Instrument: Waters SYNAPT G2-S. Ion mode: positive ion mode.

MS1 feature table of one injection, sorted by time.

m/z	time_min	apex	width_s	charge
215.127	3.55	9.3e2	6	-
264.126	3.55	6.5e2	7	-
237.111	3.55	5.3e2	6	-
259.098	3.55	3.7e2	20	-
256.154	3.56	3.0e3	4	-
285.076	3.56	1.7e3	8	-
354.137	3.56	1.2e3	5	-
279.137	3.56	5.3e2	9	-
371.168	3.56	4.0e2	8	-
829.185	3.56	4.0e2	25	-
133.101	3.58	5.8e3	4	1
193.159	3.58	4.9e3	4	-
211.169	3.58	4.8e3	4	-
278.136	3.58	3.6e3	5	1
541.094	3.58	3.6e3	4	1
369.191	3.58	2.8e3	4	-
425.154	3.58	2.7e3	4	-
119.086	3.58	2.4e3	4	-
387.201	3.58	2.3e3	4	-
679.387	3.58	2.1e3	5	2
383.168	3.58	1.6e3	5	-
557.064	3.58	1.4e3	4	-
404.226	3.58	1.2e3	4	-
233.152	3.58	1.1e3	4	-
135.117	3.58	8.5e2	5	-
471.155	3.58	6.8e2	4	-
603.103	3.58	6.0e2	4	-
431.167	3.58	5.4e2	4	-
153.091	3.60	2.6e3	4	-
374.254	3.60	9.6e2	5	-
125.096	3.60	7.7e2	4	-
226.144	3.60	3.8e2	20	-
308.147	3.61	2.2e3	4	-
179.106	3.61	2.1e3	5	-
254.139	3.61	2.0e3	5	-
294.131	3.61	1.9e3	5	-
344.196	3.61	1.9e3	4	-
272.149	3.61	1.3e3	4	-
207.066	3.61	1.2e3	6	-
301.162	3.61	1.1e3	5	-
268.153	3.61	9.0e2	5	-
161.096	3.61	4.2e2	18	-
255.140	3.63	4.4e2	6	-
264.123	3.63	4.4e2	12	-
159.956	3.63	4.4e2	9	-
385.182	3.65	1.6e3	4	-
337.160	3.65	9.7e2	6	-
275.126	3.65	9.6e2	4	-
165.054	3.65	8.7e2	4	-
139.039	3.65	5.8e2	16	-
194.117	3.65	5.0e2	7	-
131.003	3.65	4.1e2	19	-
377.000	3.67	4.1e2	14	-
372.238	3.68	3.5e3	5	-
513.138	3.68	1.5e3	4	-
227.127	3.68	1.0e3	4	-
295.189	3.68	9.2e2	9	-
163.076	3.68	8.4e2	6	-
113.964	3.68	4.7e2	33	-
255.157	3.68	4.1e2	5	-
125.986	3.70	4.4e2	27	-
249.146	3.72	6.8e3	5	-
221.129	3.72	1.8e3	5	-
207.101	3.72	8.6e2	11	-
221.117	3.72	8.3e2	4	-
459.218	3.72	7.8e2	5	-
182.118	3.72	6.2e2	6	-
239.139	3.73	4.1e3	5	-
134.096	3.73	3.9e3	3	-
148.112	3.73	2.5e3	4	-
319.105	3.73	2.5e3	4	-
287.158	3.73	2.4e3	4	-
176.107	3.73	2.3e3	4	-
322.124	3.73	1.6e3	5	-
263.139	3.73	1.4e3	4	-
173.133	3.73	1.3e3	6	-
416.264	3.73	8.5e2	4	-
325.112	3.73	7.2e2	7	-
193.133	3.73	7.0e2	4	-
1162.697	3.73	5.9e2	8	-
207.138	3.73	5.8e2	10	-
372.171	3.73	4.7e2	10	-
307.150	3.73	4.3e2	16	-
206.154	3.75	7.8e3	5	-
195.138	3.75	6.6e3	5	1
293.136	3.75	6.1e3	5	-
577.279	3.75	5.7e3	5	-
118.050	3.75	4.0e3	5	-
133.101	3.75	3.7e3	5	-
235.133	3.75	3.1e3	6	-
267.121	3.75	2.9e3	6	-
224.164	3.75	2.8e3	5	-
159.117	3.75	2.3e3	5	-
323.183	3.75	2.1e3	6	1
151.112	3.75	2.1e3	5	-
195.100	3.75	1.8e3	7	-
297.166	3.75	1.6e3	6	-
181.085	3.75	1.5e3	3	-
314.134	3.75	1.5e3	5	-
100.039	3.75	1.5e3	5	-
107.086	3.75	1.5e3	6	-
253.142	3.75	1.2e3	6	-
189.127	3.75	1.1e3	6	-
217.123	3.75	1.1e3	5	-
193.122	3.75	9.9e2	6	-
309.128	3.75	8.5e2	6	-
131.086	3.75	8.4e2	7	-
398.184	3.75	7.1e2	5	-
117.070	3.75	6.4e2	5	-
321.167	3.75	5.9e2	10	-
107.049	3.75	4.9e2	21	-
137.060	3.75	4.2e2	10	-
339.123	3.75	3.9e2	5	-
210.110	3.77	3.6e3	5	-
273.111	3.77	2.0e3	7	-
291.120	3.77	1.8e3	5	-
226.075	3.77	1.5e3	6	-
466.170	3.77	1.3e3	5	-
272.119	3.77	1.0e3	5	-
266.139	3.77	8.8e2	8	-
147.080	3.77	7.9e2	7	-
118.065	3.77	6.5e2	6	-
205.122	3.77	6.2e2	8	-
301.108	3.77	6.0e2	4	-
193.086	3.77	5.9e2	5	-
267.140	3.77	4.9e2	5	-
109.065	3.77	3.7e2	9	-
209.117	3.80	2.7e3	6	-
357.188	3.80	2.0e3	4	-
411.162	3.80	2.0e3	5	-
286.108	3.80	1.3e3	5	-
191.143	3.80	1.1e3	11	-
311.146	3.80	5.7e2	11	-
418.280	3.80	5.0e2	9	-
426.177	3.80	4.7e2	8	-
331.081	3.82	3.1e3	5	-
397.180	3.82	1.5e3	5	-
581.270	3.82	8.0e2	5	-
209.154	3.82	7.8e2	9	-
216.139	3.82	7.8e2	5	-
301.074	3.82	4.4e2	14	-
357.088	3.83	2.5e3	9	1
156.066	3.83	1.2e3	4	-
163.112	3.83	1.1e3	9	-
238.144	3.83	9.7e2	8	-
278.137	3.83	8.4e2	5	-
458.173	3.83	7.9e2	10	-
419.171	3.83	7.0e2	5	-
237.110	3.85	6.9e2	12	-
443.096	3.85	6.3e2	4	-
325.200	3.85	4.5e2	10	-
167.070	3.87	6.2e3	4	-
249.073	3.87	5.9e3	4	1
125.096	3.87	5.9e3	4	-
121.065	3.87	4.3e3	5	-
249.147	3.87	2.3e3	6	-
220.137	3.87	2.1e3	5	-
143.107	3.87	1.8e3	4	-
291.156	3.87	1.5e3	4	-
251.164	3.87	1.4e3	4	-
265.038	3.87	1.3e3	4	-
233.154	3.87	8.1e2	6	-
319.152	3.87	4.8e2	14	-
265.143	3.88	3.5e3	4	-
247.133	3.88	3.1e3	4	-
477.102	3.88	1.8e3	5	-
219.138	3.88	1.5e3	4	-
229.121	3.88	9.9e2	4	-
201.127	3.88	8.3e2	4	-
165.091	3.88	6.8e2	6	-
357.212	3.88	5.3e2	7	-
197.118	3.88	4.8e2	7	-
1162.695	3.88	4.2e2	9	-
287.126	3.88	3.9e2	4	-
293.136	3.90	3.0e3	4	-
263.128	3.90	2.1e3	5	-
266.140	3.90	1.2e3	6	-
343.224	3.90	6.8e2	3	-
582.217	3.92	2.4e3	4	-
217.123	3.92	8.8e2	5	-
245.118	3.92	8.5e2	4	-
538.230	3.92	6.9e2	7	-
389.159	3.92	5.0e2	7	-
370.221	3.92	4.9e2	4	-
411.200	3.92	4.6e2	5	-
516.247	3.94	2.6e3	7	1
376.270	3.94	1.6e3	4	1
177.164	3.94	4.7e2	4	-
385.152	3.94	4.1e2	4	-
416.264	3.95	1.8e3	5	1
398.253	3.95	5.9e2	4	-
284.114	3.97	1.8e3	4	-
395.163	3.97	1.3e3	4	-
344.244	3.97	1.0e3	4	-
277.143	3.97	4.9e2	6	-
249.147	3.99	3.1e3	5	-
277.140	3.99	7.1e2	8	-
330.228	3.99	4.2e2	4	-
247.097	3.99	3.7e2	11	-
371.167	4.00	9.6e2	7	-
